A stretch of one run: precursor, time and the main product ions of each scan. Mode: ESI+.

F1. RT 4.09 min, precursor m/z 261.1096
Mass	int
109.1023	0.10
113.0932	0.17
194.9836	0.11
198.1913	0.05
216.1414	0.08
235.0068	0.13
245.0953	0.03
261.1120	1.00

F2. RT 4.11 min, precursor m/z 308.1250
Mass	int
123.0058	0.12
124.0516	0.17
125.1355	0.11
137.0692	0.20
137.0973	0.10
173.0098	0.11
179.1062	1.00
181.1237	0.18
201.0934	0.10
203.9382	0.12
207.8151	0.11
211.0184	0.19
211.1686	0.21
223.1207	0.11
239.1106	0.12
241.1057	0.07
252.0645	0.32
269.2801	0.10
272.8804	0.10
290.2559	0.10
302.1916	0.09
306.0656	0.09

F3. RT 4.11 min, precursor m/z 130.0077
Mass	int
83.0476	0.04
86.0239	0.21
88.9806	0.14
89.0023	0.12
112.0780	0.17
116.9755	0.20
122.0265	0.13
130.0082	1.00

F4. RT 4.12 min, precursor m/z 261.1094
Mass	int
180.8577	0.15
184.9885	0.14
239.1116	0.22
245.1356	0.18
261.1067	1.00

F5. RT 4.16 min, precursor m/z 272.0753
Mass	int
80.9491	0.17
85.0630	0.25
112.1193	0.21
115.0747	0.24
121.0616	0.28
167.0153	0.39
188.1063	0.40
189.9298	0.11
190.9651	0.16
200.1443	0.20
205.1048	0.30
219.1474	0.24
225.1413	0.25
237.2132	0.13
249.0028	0.22
249.1054	0.22
252.0629	0.17
253.1795	0.21
254.0830	0.23
254.2637	0.06
267.0581	0.18
272.0785	1.00

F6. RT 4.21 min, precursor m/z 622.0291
Mass	int
181.0754	0.03
212.0323	0.04
229.9904	0.03
248.9120	0.03
249.9327	0.03
289.9410	0.04
333.9371	0.03
336.9482	0.03
337.2275	0.03
353.0088	0.03
375.0382	0.03
393.9688	0.06
434.3167	0.03
455.9860	0.09
459.0019	0.03
477.9925	0.06
528.9326	0.04
540.0067	0.11
558.0121	0.04
581.9873	0.03
601.3037	0.03
622.0307	1.00

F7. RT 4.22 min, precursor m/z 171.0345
Mass	int
130.0063	0.71
142.0899	0.26
148.0173	1.00
149.0226	0.53
152.9324	0.18

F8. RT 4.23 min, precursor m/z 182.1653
Mass	int
97.9688	0.43
113.9638	0.12
116.9431	0.03
119.0901	0.05
126.9734	0.07
131.9730	0.10
141.9591	1.00
142.9585	0.05
156.9849	0.06
158.9614	0.06
159.9681	0.54
159.9914	0.05
176.9830	0.07
177.9767	0.11

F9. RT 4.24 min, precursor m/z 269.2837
Mass	int
81.0677	0.58
97.0931	0.21
97.1122	0.38
101.0522	0.25
171.1156	0.20
172.9903	0.45
179.1417	0.30
184.0185	0.49
195.1402	0.29
209.1886	0.24
227.2411	0.35
228.2389	0.20
229.1289	0.31
236.9561	0.13
244.9217	0.24
246.0740	0.24
251.2537	0.22
269.2869	1.00

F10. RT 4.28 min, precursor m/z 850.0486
Mass	int
248.9068	0.11
256.9647	0.06
271.9620	0.08
304.9254	0.09
360.8200	0.10
503.9795	0.06
543.9288	0.13
543.9708	0.08
546.9496	0.07
558.4114	0.13
614.9973	0.06
616.0303	0.09
655.9756	0.09
675.9825	0.20
689.8665	0.06
695.9623	0.07
756.0900	0.07
792.8421	0.06
808.0074	1.00
809.0017	0.17
809.9919	0.06
850.0479	0.51

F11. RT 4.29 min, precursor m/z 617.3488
Mass	int
95.0837	0.31
163.0732	0.28
165.0848	0.32
185.0284	0.24
195.0970	0.27
196.1069	0.20
207.1001	0.48
238.8735	0.23
271.1469	0.27
283.1514	1.00
284.1446	0.29
315.1734	0.41
337.1169	0.20
345.9819	0.31
357.7683	0.22
388.7930	0.23
433.2063	0.21
446.1909	0.40
476.0647	0.22
531.1633	0.20
554.7877	0.18
585.3199	0.62

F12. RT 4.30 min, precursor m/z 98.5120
Mass	int
87.0054	0.80
88.7542	0.09
89.5074	0.50
95.6228	0.07
98.5121	1.00

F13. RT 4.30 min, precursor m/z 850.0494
Mass	int
228.9210	0.07
279.1395	0.07
403.9787	0.07
419.9659	0.06
431.9498	0.07
451.9454	0.07
523.9521	0.06
541.9752	0.07
547.8314	0.06
549.2922	0.06
561.0741	0.07
563.9746	0.09
597.1481	0.07
644.0178	0.07
649.1362	0.07
672.7924	0.07
675.9646	0.10
695.9854	0.06
808.0048	1.00
808.9980	0.31
812.2827	0.07
850.0463	0.48

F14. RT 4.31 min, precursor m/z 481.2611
Mass	int
176.9727	0.17
177.0852	0.44
227.0597	0.12
242.9842	0.13
247.0473	0.17
250.9142	0.20
259.0204	0.15
283.1463	0.29
284.7852	0.14
291.8980	0.15
307.0389	0.19
315.0432	0.20
354.8272	0.14
359.2035	1.00
360.1881	0.14
377.2641	0.20
386.8639	0.13
389.2316	0.15
398.0586	0.16
416.8573	0.13
437.0237	0.14
466.3107	0.20

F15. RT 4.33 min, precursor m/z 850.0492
Mass	int
219.1131	0.06
236.9593	0.11
250.9875	0.06
305.2469	0.06
320.9112	0.08
321.9279	0.06
389.1144	0.09
401.2140	0.07
434.7950	0.08
442.1507	0.07
471.9639	0.06
544.9686	0.06
564.9922	0.06
675.9735	0.14
676.0071	0.07
676.9880	0.09
678.9880	0.09
728.9855	0.06
732.8145	0.09
808.0009	1.00
809.0146	0.25
850.0500	0.36

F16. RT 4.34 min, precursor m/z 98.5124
Mass	int
87.0038	1.00
95.1289	0.76

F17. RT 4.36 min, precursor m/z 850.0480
Mass	int
234.9660	0.10
271.9318	0.11
289.9424	0.10
359.9498	0.09
379.0290	0.07
424.9098	0.09
440.9356	0.07
451.9385	0.07
469.9700	0.09
478.8645	0.09
523.9500	0.17
543.9562	0.12
563.9751	0.13
599.0469	0.08
609.9461	0.09
665.2089	0.08
675.9648	0.22
722.9279	0.10
807.9977	1.00
808.7066	0.08
809.0092	0.21
850.0439	0.63

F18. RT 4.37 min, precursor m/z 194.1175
Mass	int
101.9734	0.85
113.9614	0.44
135.0490	1.00
136.0734	0.78
151.9461	0.91
153.0012	0.75
153.9393	0.76
155.9557	0.68
162.0733	0.93

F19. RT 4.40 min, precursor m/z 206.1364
Mass	int
143.9952	0.50
156.0878	0.67
157.0674	0.33
167.9503	0.51
183.1736	0.65
187.1151	1.00
188.1121	0.51

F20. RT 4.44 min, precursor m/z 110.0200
Mass	int
86.9708	0.17
87.0033	0.18
87.0728	0.07
99.0140	1.00
100.0151	0.26
102.0174	0.29
110.0203	0.21

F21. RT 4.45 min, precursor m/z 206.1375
Mass	int
76.0758	0.26
102.0623	0.09
113.9615	0.13
127.9707	0.09
142.1210	0.12
158.9309	0.13
170.1282	0.12
173.0060	0.11
184.0069	0.14
186.1160	0.09
194.9947	0.09
206.1349	1.00

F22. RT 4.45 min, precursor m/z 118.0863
Mass	int
90.9011	0.07
118.0859	1.00

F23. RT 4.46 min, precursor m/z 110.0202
Mass	int
77.9979	0.30
81.9287	0.15
87.0027	0.25
88.0229	0.36
90.0071	1.00
95.0122	0.25
97.0060	0.27
99.0158	0.20
99.0296	0.42
99.8810	0.07
100.0124	0.13
110.0184	0.87

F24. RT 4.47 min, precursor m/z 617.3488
Mass	int
165.0858	0.23
195.0946	0.29
207.0959	1.00
239.1263	0.23
253.1406	0.80
255.1289	0.19
269.1342	0.46
283.1521	0.51
303.1833	0.24
313.1807	0.21
315.1719	0.55
335.1572	0.26
479.2593	0.27
484.0524	0.22
509.1986	0.19
509.2624	0.20
553.9047	0.23
554.2966	0.33
557.0465	0.20
577.7679	0.25
586.3178	0.24
603.3348	0.20

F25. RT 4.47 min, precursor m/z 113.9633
Mass	int
112.0717	0.50
113.9656	1.00

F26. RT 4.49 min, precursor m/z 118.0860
Mass	int
105.5193	0.27
118.0868	1.00

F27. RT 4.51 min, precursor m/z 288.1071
Mass	int
104.0620	0.05
105.0684	0.06
113.0601	0.10
131.0591	0.14
134.0666	0.05
137.0096	0.05
151.0051	0.05
167.0174	0.18
168.0228	0.08
184.0451	0.21
186.1252	0.06
187.0282	0.10
195.1035	0.06
204.1302	0.06
211.1346	0.05
220.1302	0.08
222.0070	0.07
248.9765	0.06
266.1154	0.07
268.0927	0.05
286.1121	0.12
288.1057	1.00

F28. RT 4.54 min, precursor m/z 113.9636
Mass	int
88.9391	0.14
90.9501	0.12
103.9501	0.14
104.0073	0.18
113.9639	1.00

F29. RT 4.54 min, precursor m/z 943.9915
Mass	int
280.1004	0.16
368.0344	0.08
379.2090	0.07
456.0167	0.15
541.0620	0.10
582.1361	0.18
601.7530	0.10
618.7957	0.07
627.8617	0.10
643.1029	0.11
672.4232	0.13
686.9517	0.06
719.2238	0.15
741.4928	0.09
745.7693	0.16
746.3912	0.21
759.5463	0.18
799.8312	0.07
822.6045	0.08
827.0219	0.14
941.6852	0.16
943.9844	1.00

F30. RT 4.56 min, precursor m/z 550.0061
Mass	int
113.9643	0.12
115.9581	0.20
120.0698	0.08
133.9684	0.08
184.9511	0.25
185.0881	0.09
246.9951	0.07
250.9198	0.08
254.9701	0.08
301.0432	0.07
320.9294	0.10
321.9295	0.10
323.2247	0.09
347.1247	0.07
405.2135	0.09
433.9610	0.07
451.9462	0.06
505.3987	0.07
507.9872	0.09
526.9926	1.00
527.2463	0.10
527.4901	0.20

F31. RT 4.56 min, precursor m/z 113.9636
Mass	int
90.9456	0.22
97.0657	0.19
113.9661	1.00

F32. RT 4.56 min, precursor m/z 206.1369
Mass	int
76.0778	0.12
102.0535	0.15
103.0552	0.07
103.0746	0.15
131.9698	0.09
170.1198	0.04
178.9888	0.09
206.1370	1.00

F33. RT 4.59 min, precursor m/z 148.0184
Mass	int
89.9073	0.09
121.9713	0.43
122.0168	0.33
123.9686	0.64
124.0195	0.37
133.9647	0.48
148.0177	1.00

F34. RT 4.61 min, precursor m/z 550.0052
Mass	int
115.9578	0.28
119.9562	0.19
151.9776	0.18
160.0207	0.18
238.1140	0.16
305.1767	0.18
325.1300	0.17
391.9369	0.33
397.8172	0.15
428.9711	0.16
440.4639	0.25
453.9502	0.17
518.6336	0.17
526.9902	1.00
527.4908	0.65
528.0034	0.28
530.7798	0.22
538.5020	0.23
538.9979	0.39
539.4871	0.17
543.9824	0.24
545.9526	0.16

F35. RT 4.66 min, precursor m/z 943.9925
Mass	int
314.0004	0.18
395.1097	0.16
408.1686	0.19
465.8877	0.22
466.8309	0.24
548.9465	0.17
574.8576	0.15
604.7106	0.18
614.2271	0.19
629.7402	0.27
640.9094	0.22
649.0417	0.15
673.6930	0.18
698.9492	0.15
787.6926	0.27
850.1646	0.20
850.2665	0.23
870.8840	0.15
873.0333	0.18
904.7745	0.16
919.9452	0.18
943.9862	1.00

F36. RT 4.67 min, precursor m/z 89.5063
Mass	int
78.0036	0.09
87.0032	1.00

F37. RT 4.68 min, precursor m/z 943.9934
Mass	int
247.1521	0.12
385.0397	0.04
537.2618	0.10
538.9888	0.06
564.9667	0.10
596.7509	0.12
640.5906	0.11
652.5532	0.13
656.8796	0.16
703.1288	0.12
716.4198	0.06
722.1603	0.09
723.3145	0.11
826.0172	0.09
847.4938	0.14
865.3758	0.10
869.2084	0.13
887.9309	0.12
923.2955	0.11
928.4350	0.06
940.7355	0.08
943.9948	1.00

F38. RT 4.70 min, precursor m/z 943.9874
Mass	int
207.0946	0.11
283.1482	0.10
340.8525	0.11
346.2188	0.08
404.4343	0.08
430.7829	0.08
431.7679	0.08
469.0359	0.08
502.6573	0.08
530.0972	0.09
530.5252	0.09
587.2145	0.09
679.9616	0.07
683.5219	0.08
759.3979	0.12
770.3263	0.12
789.1807	0.09
805.8507	0.09
852.7823	0.11
881.4558	0.08
922.0174	0.08
943.9908	1.00

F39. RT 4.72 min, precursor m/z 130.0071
Mass	int
78.9972	0.18
86.0167	0.09
88.9818	0.13
90.0066	0.13
98.0176	0.17
102.0140	0.20
106.9897	0.08
108.9575	0.09
110.0213	0.14
112.9667	0.08
119.0175	0.17
130.0076	1.00

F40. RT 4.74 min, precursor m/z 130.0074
Mass	int
86.0223	0.08
88.9957	0.13
110.0194	0.10
111.0219	0.09
120.0280	0.08
127.9699	0.07
130.0081	1.00

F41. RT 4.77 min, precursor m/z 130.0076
Mass	int
88.9830	0.14
102.0141	0.12
111.0240	0.13
113.0604	0.12
116.9446	0.12
125.0018	0.05
130.0068	1.00

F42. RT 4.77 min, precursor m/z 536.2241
Mass	int
145.0948	0.22
145.1200	0.23
150.0915	0.25
161.0609	0.21
172.1201	0.21
192.1045	0.85
193.0961	0.19
214.1044	0.21
220.0980	1.00
237.1178	0.25
275.0608	0.19
305.1964	0.50
306.1917	0.38
317.1335	0.55
318.1294	0.22
333.1779	0.82
349.0990	0.20
356.1256	0.19
356.8622	0.30
428.0337	0.28
495.1261	0.24
518.2028	0.53

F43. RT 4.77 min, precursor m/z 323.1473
Mass	int
167.9479	0.13
172.9595	0.14
173.1144	0.09
177.1624	0.12
199.0452	0.10
209.1321	0.09
214.0155	0.15
216.1073	0.16
225.9317	0.14
237.0215	0.11
239.1194	0.14
245.0729	0.08
248.0837	0.09
258.8915	0.09
267.1706	0.09
280.1967	0.13
287.2636	0.12
307.2103	0.23
307.2515	0.09
316.9482	0.09
321.1763	0.09
323.1473	1.00

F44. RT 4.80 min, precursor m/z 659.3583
Mass	int
160.9617	0.41
177.0871	1.00
186.0450	0.23
193.0838	0.39
207.0988	0.60
228.1087	0.28
242.0401	0.28
269.1332	0.30
283.1525	0.48
315.1794	0.78
345.1995	0.28
380.1487	0.25
406.8600	0.29
448.8360	0.27
490.1280	0.45
554.2325	0.23
570.6260	0.28
592.7689	0.32
597.3289	0.28
615.0643	0.26
628.3370	0.25
643.1014	0.27

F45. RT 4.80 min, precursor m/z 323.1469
Mass	int
97.0649	0.06
115.0720	0.10
135.1142	0.08
137.0545	0.07
190.1580	0.04
207.0993	0.07
215.0944	0.06
223.1124	0.06
226.1102	0.07
227.0631	0.08
230.0847	0.07
276.0406	0.08
282.1051	0.06
283.9940	0.11
293.1107	0.09
296.0562	0.08
307.2799	0.07
308.2176	0.07
317.2191	0.05
321.2363	0.06
321.2737	0.10
323.1500	1.00

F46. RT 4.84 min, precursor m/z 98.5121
Mass	int
76.9959	0.13
87.0032	1.00
90.9555	0.13
96.0096	0.06

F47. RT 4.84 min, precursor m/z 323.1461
Mass	int
83.0207	0.06
106.0055	0.06
117.0878	0.05
163.0684	0.07
180.1796	0.07
187.0110	0.09
210.8626	0.07
231.9584	0.07
241.1226	0.08
251.1255	0.11
263.1647	0.03
274.1212	0.05
275.1914	0.05
282.1834	0.06
286.8896	0.02
295.1079	0.08
300.0944	0.04
301.1149	0.05
307.2197	0.09
321.1718	0.09
321.2710	0.04
323.1485	1.00

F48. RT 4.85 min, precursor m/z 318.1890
Mass	int
113.0590	1.00
205.0504	0.12
217.7916	0.13
218.0821	0.26
236.8259	0.11
255.8371	0.14
272.8677	0.14
273.0530	0.24
274.1250	0.22
283.2112	0.29
294.0109	0.13
299.0492	0.12
303.2938	0.16
316.2310	0.21

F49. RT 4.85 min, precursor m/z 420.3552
Mass	int
145.1036	0.09
161.1299	0.11
173.0435	0.10
177.0892	0.10
219.1777	0.07
220.1851	0.07
228.9043	0.06
244.9151	0.07
245.9935	0.03
250.9690	0.07
275.9116	0.06
333.1520	0.07
337.0255	0.04
342.0268	0.05
357.2113	0.05
363.4497	0.11
365.1618	0.06
367.0635	0.08
367.1768	0.07
375.2198	0.06
387.3368	0.05
420.3569	1.00

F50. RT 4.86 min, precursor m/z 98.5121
Mass	int
87.0044	1.00
87.1100	0.07
88.0038	0.29
90.0078	0.31

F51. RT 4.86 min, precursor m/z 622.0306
Mass	int
186.9676	0.03
207.9556	0.03
246.9395	0.03
267.9584	0.03
287.9525	0.06
292.9202	0.04
294.9284	0.03
311.9455	0.03
327.9694	0.03
331.9521	0.04
370.9696	0.03
373.9663	0.04
386.1433	0.03
407.3355	0.03
413.9827	0.04
455.9874	0.05
477.9846	0.05
539.9998	0.13
541.0203	0.04
558.0081	0.06
593.5906	0.03
622.0294	1.00

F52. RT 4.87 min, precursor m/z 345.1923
Mass	int
111.1192	0.10
113.0604	1.00
126.9671	0.09
177.0919	0.15
208.0977	0.12
209.1326	0.16
226.0693	0.04
250.1955	0.15
251.0108	0.11
257.9767	0.08
273.1685	0.10
298.1102	0.08
299.1461	0.03
299.2087	0.10
301.2749	0.08
308.2523	0.12
310.0711	0.10
323.1796	0.10
324.9301	0.04
327.1673	0.08
327.2403	0.06
329.1360	0.09

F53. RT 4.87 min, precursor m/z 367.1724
Mass	int
107.0846	0.02
221.1237	0.02
224.1086	0.02
246.0725	0.02
255.1147	0.02
271.0401	0.02
291.2263	0.03
295.1540	0.11
296.1499	0.08
307.7680	0.02
323.2165	0.02
325.7477	0.02
326.3356	0.03
327.9143	0.02
344.1760	0.02
345.2173	0.03
351.1495	0.02
359.3356	0.01
367.1727	1.00

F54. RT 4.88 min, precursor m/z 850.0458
Mass	int
185.9449	0.05
251.0482	0.08
267.0107	0.06
293.1088	0.06
299.2715	0.08
391.9308	0.08
392.9319	0.06
442.9977	0.06
501.0192	0.08
543.9571	0.07
550.7702	0.05
561.8221	0.10
591.7715	0.07
655.9849	0.13
675.9800	0.22
679.9042	0.10
739.5342	0.07
782.8046	0.06
808.0020	1.00
808.9941	0.18
809.0256	0.20
850.0515	0.42

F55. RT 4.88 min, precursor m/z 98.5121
Mass	int
77.9996	0.45
87.5022	0.35
88.0036	0.30
89.4419	0.31
89.5058	1.00
89.7176	0.20
98.5133	0.91

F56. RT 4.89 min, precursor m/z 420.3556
Mass	int
177.0830	0.02
208.1467	0.04
210.1470	0.05
219.1305	0.02
252.9295	0.02
275.1791	0.03
276.1722	0.02
292.2010	0.05
293.1856	0.03
301.0675	0.04
333.2341	0.02
357.2016	0.02
358.2656	0.05
363.0399	0.02
376.2578	1.00
377.2623	0.29
378.2726	0.04
379.8432	0.01
394.2746	0.01
395.2743	0.03
403.3615	0.02
420.3566	0.21

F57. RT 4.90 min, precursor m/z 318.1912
Mass	int
113.0594	1.00
117.0857	0.13
129.0859	0.11
152.1526	0.17
159.0363	0.13
171.0970	0.12
172.9536	0.13
201.1425	0.10
205.9027	0.22
216.9877	0.12
220.8862	0.19
230.0455	0.15
244.8494	0.19
254.2176	0.09
259.8914	0.09
262.0826	0.13
267.8764	0.15
274.0921	0.14
278.8627	0.13
283.0999	0.11
301.2231	0.18
302.0937	0.10

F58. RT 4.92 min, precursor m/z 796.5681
Mass	int
275.1770	0.02
292.2000	0.02
293.1831	0.03
302.1851	0.02
376.2588	0.93
377.2612	0.21
378.2658	0.02
394.2663	0.02
395.2649	0.01
421.3175	1.00
422.3205	0.29
423.3186	0.04

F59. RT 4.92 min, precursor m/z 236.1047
Mass	int
107.0504	0.49
125.1020	0.52
154.9974	0.41
161.1317	0.20
181.9328	0.42
193.9766	0.22
194.9372	0.51
195.0660	0.43
196.9552	0.14
209.0310	0.42
212.9610	0.80
215.0963	0.56
219.0491	0.44
219.1858	0.38
224.9211	0.12
225.0968	1.00
228.9344	0.48
229.0637	0.32
234.1004	0.50
236.1015	0.51

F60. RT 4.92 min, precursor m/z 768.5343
Mass	int
275.1731	0.01
292.2010	0.01
293.1850	0.02
302.1858	0.03
376.2589	1.00
377.2626	0.28
378.2638	0.03
393.2856	0.32
394.2869	0.09
395.2843	0.02
398.2379	0.04
751.5156	0.01

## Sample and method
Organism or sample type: Homo sapiens
Acquired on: maXis
Study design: Saliva from children with severe dental caries and caries-free children was profiled by untargeted LC-MS/MS to check whether small-molecule profiles differ with oral health status. The results were compared with biosynthetic gene clusters predicted from oral metagenomes.
This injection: material: saliva; method: C18 reverse phase, ESI positive, maXis; extract: methanol-water (4:1); dentition stage: Mixed; clinical group: severe dental caries
Project: Children Saliva
